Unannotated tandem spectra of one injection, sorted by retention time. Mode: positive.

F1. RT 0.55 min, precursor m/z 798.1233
MZ: 160.0759 177.1024 161.0790 178.1075 159.0947 132.0786 622.0267
Rel. Int.: 100 91 13 10 5 5 4

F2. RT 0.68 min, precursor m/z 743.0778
MZ: 644.0089 645.0084 122.0563 646.0181
Rel. Int.: 100 18 16 5

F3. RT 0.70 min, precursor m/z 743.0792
MZ: 644.0118 645.0110 122.0565 622.0291 123.0608 705.9853 646.0099
Rel. Int.: 100 24 16 5 5 4 4

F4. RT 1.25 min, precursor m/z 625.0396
MZ: 622.0290 623.0311 540.0062 477.9906 558.0181
Rel. Int.: 100 18 12 4 3

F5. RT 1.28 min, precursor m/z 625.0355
MZ: 622.0284 623.0321 540.0071 477.9889 558.0173
Rel. Int.: 100 18 11 4 4

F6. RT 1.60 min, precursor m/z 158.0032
MZ: 144.0806 143.0730 117.0691 115.0553 155.0604 91.0559 133.9804 127.0518 129.0568 116.0532
Rel. Int.: 100 46 23 18 11 9 4 4 4 4

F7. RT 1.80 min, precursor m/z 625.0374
MZ: 622.0287 623.0316 540.0069 477.9903 558.0181
Rel. Int.: 100 17 11 5 4

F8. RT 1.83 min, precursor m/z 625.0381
MZ: 622.0287 623.0314 540.0067 477.9892 558.0184
Rel. Int.: 100 17 12 5 4

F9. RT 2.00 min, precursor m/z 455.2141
MZ: 195.0773 223.0709 116.0698 224.0733 322.1414 294.1431 196.0809 179.0830 213.0894 166.0534
Rel. Int.: 100 79 23 19 17 13 7 7 6 6

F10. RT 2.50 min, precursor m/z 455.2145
MZ: 223.0714 195.0766 224.0741 294.1435 116.0716 322.1377 196.0791 232.1448 70.0654 136.0740
Rel. Int.: 100 73 17 14 8 6 6 6 5 5

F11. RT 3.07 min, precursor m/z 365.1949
MZ: 180.1014 166.0870 124.0751 86.0974 148.0782 120.0807 138.0928 110.0648 181.1005 220.1282
Rel. Int.: 100 33 33 12 12 11 10 10 8 8

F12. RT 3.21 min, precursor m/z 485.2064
MZ: 223.0724 195.0751 86.0964 224.0727 116.0722 322.1377 294.1480 147.1118 215.1393 120.0824
Rel. Int.: 100 44 15 15 14 11 10 8 8 5

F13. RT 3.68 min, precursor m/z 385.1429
MZ: 180.1014 124.0756 181.1047 303.1717 138.0922
Rel. Int.: 100 21 13 6 5

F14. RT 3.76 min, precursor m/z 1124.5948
MZ: 1124.5947 700.3251 683.3009 215.1395 425.2786 910.4663 701.3315 911.4659 584.2358 684.2984
Rel. Int.: 100 86 58 51 42 34 27 19 16 16

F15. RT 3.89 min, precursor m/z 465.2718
MZ: 344.1740 465.2705 241.1290 285.1602 343.1660 345.1790 170.0932 197.1402 224.1036 271.1461
Rel. Int.: 100 29 25 25 23 18 14 8 5 4

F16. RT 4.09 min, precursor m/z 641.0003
MZ: 345.1448 346.1461 602.0156 470.2297 375.1580 347.1453 639.3015 516.2429 623.3229 540.0146
Rel. Int.: 100 19 18 10 9 7 6 5 5 4

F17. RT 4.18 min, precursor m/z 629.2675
MZ: 629.2662 506.1984 399.1222 507.1975 381.1111 622.0261 343.1654 382.1175 400.1303 524.2100
Rel. Int.: 100 68 57 32 29 27 23 20 20 19

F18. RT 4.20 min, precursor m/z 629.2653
MZ: 629.2646 506.1961 399.1218 343.1654 381.1116 507.1996 622.0307 400.1282 382.1179 591.3166
Rel. Int.: 100 89 60 52 38 30 25 24 20 19

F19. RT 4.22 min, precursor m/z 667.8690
MZ: 229.1552 622.0314 230.1574 70.0660 635.2794 169.1339 584.2290 211.1460 129.1043 370.1289
Rel. Int.: 100 52 13 12 10 9 6 6 6 6

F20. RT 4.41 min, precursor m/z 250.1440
MZ: 120.0816 166.0872 103.0550 121.0860 131.0498
Rel. Int.: 100 13 10 5 4

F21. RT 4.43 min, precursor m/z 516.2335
MZ: 301.1554 429.1642 516.2343 328.1443 329.1484 302.1568 431.1800 401.1740 413.1726 257.1290
Rel. Int.: 100 41 33 21 21 20 15 13 11 10

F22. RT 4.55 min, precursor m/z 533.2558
MZ: 409.1785 410.1803 142.9392 533.2515 411.1809 462.2617
Rel. Int.: 100 31 20 16 4 4

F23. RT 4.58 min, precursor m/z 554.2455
MZ: 554.2465 536.2381 518.2281 537.2402 500.2251 538.2390 484.2620 148.0038 502.2479 520.2725
Rel. Int.: 100 12 5 4 2 2 1 1 1 1

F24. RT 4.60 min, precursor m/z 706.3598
MZ: 458.2086 706.3589 459.2122 460.2152 582.2853 398.1852 583.2850
Rel. Int.: 100 51 36 9 8 4 3

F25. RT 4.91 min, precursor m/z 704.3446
MZ: 315.2329 297.2211 704.3458 271.2054 507.2404 316.2340 272.2085 508.2478 580.2700 521.2530
Rel. Int.: 100 86 85 58 51 25 22 22 18 17

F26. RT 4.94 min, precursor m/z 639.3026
MZ: 429.1670 301.1553 431.1811 516.2347 639.3009 430.1684 329.1504 413.1685 302.1581 432.1879
Rel. Int.: 100 81 77 52 32 29 25 20 20 19

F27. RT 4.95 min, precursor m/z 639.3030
MZ: 301.1547 429.1667 431.1802 516.2353 639.3004 430.1696 329.1499 401.1719 413.1725 432.1820
Rel. Int.: 100 91 65 45 34 31 27 18 16 15

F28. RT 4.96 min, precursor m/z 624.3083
MZ: 622.0286 540.0065 477.9898 558.0174
Rel. Int.: 100 11 4 3

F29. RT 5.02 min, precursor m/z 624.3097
MZ: 622.0288 540.0055 477.9899 558.0178
Rel. Int.: 100 11 4 3

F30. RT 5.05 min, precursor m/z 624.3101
MZ: 622.0287 540.0059 477.9894 558.0167
Rel. Int.: 100 11 4 3

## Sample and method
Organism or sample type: Acinonyx jubatus
Instrument: maXis
Time: day 7 of diet change
Material: feces
Health: healthy
Dataset: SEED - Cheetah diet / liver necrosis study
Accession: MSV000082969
